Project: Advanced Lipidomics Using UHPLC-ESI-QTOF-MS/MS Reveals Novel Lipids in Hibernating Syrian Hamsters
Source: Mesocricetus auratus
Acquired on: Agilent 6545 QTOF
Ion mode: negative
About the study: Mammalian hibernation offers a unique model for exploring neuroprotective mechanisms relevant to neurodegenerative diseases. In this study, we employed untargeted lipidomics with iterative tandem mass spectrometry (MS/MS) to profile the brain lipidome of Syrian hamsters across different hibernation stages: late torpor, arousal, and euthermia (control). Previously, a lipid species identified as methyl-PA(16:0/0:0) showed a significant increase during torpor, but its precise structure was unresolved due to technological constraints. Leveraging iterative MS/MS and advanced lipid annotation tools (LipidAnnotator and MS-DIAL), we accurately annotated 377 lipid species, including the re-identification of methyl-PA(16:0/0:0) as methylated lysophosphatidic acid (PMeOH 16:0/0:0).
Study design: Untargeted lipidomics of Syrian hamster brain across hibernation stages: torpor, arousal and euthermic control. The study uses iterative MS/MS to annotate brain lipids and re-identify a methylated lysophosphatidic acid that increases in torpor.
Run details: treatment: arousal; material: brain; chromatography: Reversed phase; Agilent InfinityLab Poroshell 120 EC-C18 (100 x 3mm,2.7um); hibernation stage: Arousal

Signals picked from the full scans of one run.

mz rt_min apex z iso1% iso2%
838.552 8.33 2.6e3 - - -
847.558 8.33 1.8e3 - - -
429.013 8.33 1.1e3 - - -
848.551 8.34 1.2e3 - - -
228.938 8.34 1.0e3 - - -
469.026 8.35 1.8e3 - - -
102.974 8.35 9.3e2 - - -
468.281 8.36 3.0e3 - - -
481.425 8.36 2.9e3 - - -
1006.008 8.36 1.1e3 - - -
387.025 8.37 2.8e3 - - -
180.974 8.37 1.2e3 - - -
804.575 8.37 8.1e3 1 55 15
347.010 8.37 2.1e3 - - -
519.285 8.37 1.1e3 - - -
147.004 8.38 1.4e3 - - -
822.527 8.39 2.0e3 - - -
149.978 8.40 2.1e3 - - -
913.580 8.40 1.6e3 - - -
156.942 8.40 1.1e3 - - -
509.374 8.40 9.8e2 - - -
904.528 8.41 9.7e2 1 53 -
860.592 8.42 5.4e3 1 48 19
788.525 8.42 2.2e3 1 51 -
792.553 8.42 3.5e3 1 52 18
223.019 8.42 1.4e3 - - -
847.603 8.42 1.3e3 - - -
719.545 8.42 9.9e2 - - -
578.514 8.42 9.5e2 - - -
846.600 8.45 2.5e3 - - -
968.604 8.45 1.2e3 1 66 -
167.975 8.45 1.1e3 - - -
715.972 8.46 1.9e3 - - -
1075.527 8.46 1.1e3 - - -
812.544 8.47 2.5e3 - - -
622.270 8.47 1.6e3 1 35 -
831.496 8.47 1.3e3 1 50 -
600.289 8.47 1.1e3 - - -
910.518 8.47 6.5e3 1 54 19
992.520 8.48 3.0e3 1 60 22
1074.524 8.48 1.9e3 - - -
924.594 8.48 1.5e3 - - -
763.512 8.48 1.4e3 - - -
855.513 8.48 1.2e3 - - -
682.291 8.48 1.1e3 1 50 -
102.932 8.48 9.5e2 - - -
842.590 8.49 5.1e3 1 52 -
540.268 8.49 1.0e3 1 44 -
787.556 8.50 5.5e3 1 48 16
796.548 8.50 2.0e3 1 53 -
120.039 8.50 1.1e3 - - -
836.543 8.51 7.3e3 - - -
790.533 8.51 2.4e3 1 61 -
866.589 8.52 3.2e3 1 51 -
889.638 8.52 1.9e3 - - -
482.298 8.52 9.8e2 - - -
704.273 8.52 9.7e2 - - -
776.522 8.52 4.4e3 1 45 15
735.540 8.52 2.1e3 1 59 19
119.923 8.52 2.0e3 - - -
940.527 8.52 1.5e3 1 58 -
738.515 8.52 9.9e2 1 44 -
858.525 8.53 3.1e3 1 42 20
1027.570 8.57 1.1e3 1 79 -
945.567 8.57 2.5e3 1 51 -
521.274 8.61 1.6e3 - - -
972.603 8.62 1.2e3 - - -
338.244 8.62 2.9e3 - - -
702.506 8.62 9.3e2 - - -
470.278 8.63 2.8e3 - - -
776.578 8.64 1.4e3 - - -
892.606 8.65 2.9e3 1 34 13
455.278 8.65 9.5e2 1 42 -
918.594 8.67 1.1e3 1 58 -
880.524 8.67 1.2e3 1 51 -
936.533 8.68 3.3e3 1 55 -
648.285 8.68 9.3e2 - - -
854.530 8.69 7.4e3 1 53 -
854.591 8.69 1.5e3 1 57 -
1018.536 8.69 1.5e3 1 55 -
1020.773 8.70 1.8e3 1 65 -
889.582 8.70 1.5e3 - - -
1100.538 8.70 9.4e2 - - -
907.593 8.71 1.5e3 - - -
997.012 8.71 1.4e3 - - -
1112.582 8.71 1.2e3 1 57 -
1517.120 8.71 1.1e3 1 65 -
902.565 8.72 8.3e3 1 61 25
874.534 8.72 5.3e3 1 53 24
824.585 8.72 4.6e3 1 53 -
468.281 8.72 4.0e3 - - -
672.496 8.72 1.5e3 - - -
1048.806 8.72 1.1e3 1 71 -
827.601 8.72 7.8e3 - - -
740.522 8.72 3.7e3 1 50 -
988.591 8.72 3.5e3 1 51 26
822.515 8.72 2.0e3 1 59 96
1034.789 8.72 1.9e3 1 50 27
1054.758 8.72 1.2e3 1 81 35
843.613 8.72 1.1e3 - - -
816.551 8.72 1.0e3 1 48 -
784.543 8.72 1.0e3 - - -
966.609 8.73 4.9e3 1 53 19
787.586 8.73 1.9e3 - - -
870.644 8.73 1.6e3 1 51 -
1068.774 8.73 1.3e3 1 73 -
1516.117 8.73 1.1e3 - - -
885.610 8.74 5.7e3 - - -
101.933 8.74 2.5e3 - - -
813.570 8.74 2.5e3 1 50 -
768.580 8.74 2.0e3 1 59 32
826.551 8.74 1.6e3 1 74 -
900.575 8.74 9.4e2 1 61 -
941.003 8.75 4.8e3 1 21 -
862.516 8.75 1.9e3 - - -
1070.594 8.75 1.4e3 - - -
847.530 8.75 1.1e3 - - -
906.591 8.76 2.8e3 - - -
764.522 8.77 7.9e3 1 44 -
904.617 8.77 3.7e3 1 57 -
846.525 8.77 1.8e3 - - -
681.530 8.78 1.0e3 - - -
158.938 8.78 1.0e3 - - -
888.610 8.79 9.8e2 - - -
183.102 8.80 1.6e3 - - -
912.528 8.80 1.1e3 1 62 -
830.523 8.81 2.5e3 1 51 19
305.022 8.81 2.0e3 - - -
116.928 8.83 2.3e3 - - -
661.534 8.84 1.1e3 - - -
471.280 8.84 1.1e3 - - -
696.486 8.86 2.2e3 - - -
158.974 8.87 2.2e3 - - -
669.458 8.87 1.3e3 - - -
793.747 8.87 9.8e2 - - -
668.455 8.87 1.9e3 - - -
130.943 8.87 1.1e3 - - -
582.508 8.87 1.1e3 - - -
886.518 8.89 4.4e3 1 65 21
621.523 8.89 3.7e3 - - -
820.775 8.89 2.1e3 1 59 -
968.522 8.89 2.1e3 1 56 27
616.430 8.89 1.7e3 1 40 86
792.744 8.89 1.6e3 - - -
780.515 8.89 1.3e3 - - -
1050.523 8.89 1.2e3 1 61 -
848.679 8.89 1.1e3 1 53 -
862.694 8.89 1.0e3 1 60 -
728.522 8.90 1.5e3 1 56 -
495.441 8.90 9.7e2 - - -
725.522 8.91 1.5e3 - - -
814.695 8.91 1.5e3 1 63 -
622.270 8.91 1.1e3 - - -
697.491 8.92 1.3e3 - - -
828.711 8.92 1.1e3 1 75 -
556.510 8.92 9.4e2 - - -
752.522 8.93 4.1e3 1 54 19
719.545 8.93 9.5e2 - - -
831.593 8.94 1.3e3 - - -
624.504 8.95 2.2e3 1 47 -
847.569 8.95 1.2e3 - - -
804.574 8.95 1.1e3 - - -
979.612 8.95 1.1e3 - - -
853.567 8.95 9.5e2 1 71 -
1117.623 8.96 2.1e3 1 66 -
848.585 8.96 1.5e3 - - -
1057.603 8.96 1.1e3 - - -
893.597 8.97 2.8e3 1 51 26
890.599 8.97 2.2e3 1 68 45
860.541 8.97 2.1e3 1 51 -
889.581 8.97 9.7e2 - - -
174.953 8.97 9.3e2 - - -
1035.620 8.97 5.2e3 1 59 17
897.609 8.97 2.2e3 1 44 15
1521.211 8.97 1.8e3 1 48 -
840.566 8.97 1.7e3 - - -
726.505 8.97 1.7e3 1 47 -
975.599 8.97 1.6e3 1 51 -
747.520 8.97 1.0e3 - - -
896.613 8.97 1.0e3 - - -
815.606 8.98 7.4e3 1 40 13
766.540 8.98 2.7e3 1 50 -
810.563 8.98 2.7e3 - - -
811.586 8.98 2.6e3 1 47 -
700.516 8.98 1.0e3 - - -
1602.210 8.98 9.7e2 1 86 45
765.567 8.99 2.8e3 - - -
814.604 8.99 2.0e3 - - -
842.591 8.99 1.5e3 1 73 32
715.575 8.99 1.4e3 1 55 -
1520.208 9.00 1.8e3 - - -
644.502 9.00 1.5e3 - - -
791.546 9.01 2.1e3 - - -
154.947 9.01 1.3e3 - - -
774.542 9.02 3.6e3 - - -
777.555 9.02 2.0e3 - - -
1605.176 9.02 1.5e3 1 106 -
172.956 9.02 1.0e3 - - -
1523.173 9.04 3.6e3 1 93 46
772.551 9.05 1.1e3 - - -
